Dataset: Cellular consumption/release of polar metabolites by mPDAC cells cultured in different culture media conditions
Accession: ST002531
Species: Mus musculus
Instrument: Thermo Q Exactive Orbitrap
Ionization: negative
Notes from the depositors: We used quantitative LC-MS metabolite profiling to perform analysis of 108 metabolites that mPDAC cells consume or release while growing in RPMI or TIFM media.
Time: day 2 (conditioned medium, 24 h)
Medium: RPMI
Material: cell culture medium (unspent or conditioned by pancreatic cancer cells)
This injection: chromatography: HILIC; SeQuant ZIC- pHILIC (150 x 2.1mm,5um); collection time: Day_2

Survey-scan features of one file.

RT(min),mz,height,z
8.99,259.057,6.5e4,-
8.99,269.903,6.0e4,-
8.99,191.058,4.2e4,-
8.99,208.906,4.2e4,-
8.99,81.197,2.8e4,-
9.01,164.841,1.2e5,-
9.01,162.844,1.2e5,-
9.01,131.958,9.1e4,-
9.01,94.985,8.7e4,-
9.01,285.048,6.1e4,-
9.01,329.155,5.7e4,-
9.01,206.183,3.7e4,-
9.01,193.817,3.5e4,-
9.03,338.032,1.0e5,-
9.03,219.047,1.0e5,-
9.03,252.069,9.2e4,-
9.03,685.195,6.0e4,-
9.03,157.052,4.7e4,-
9.03,395.752,4.5e4,-
9.03,340.750,4.1e4,-
9.05,217.050,2.4e5,-
9.05,336.901,2.0e5,-
9.05,290.908,1.4e5,-
9.05,273.103,1.3e5,-
9.05,270.800,1.1e5,-
9.05,275.937,6.2e4,-
9.05,335.905,5.7e4,-
9.05,138.876,5.1e4,-
9.05,152.888,4.5e4,-
9.05,185.078,4.3e4,-
9.05,275.100,3.9e4,-
9.05,85.184,3.9e4,-
9.05,214.886,3.4e4,-
9.05,85.164,2.9e4,-
9.07,152.885,2.1e5,-
9.07,390.889,2.0e5,1
9.07,268.803,1.7e5,-
9.07,150.888,1.6e5,-
9.07,210.844,1.5e5,-
9.07,96.945,1.2e5,-
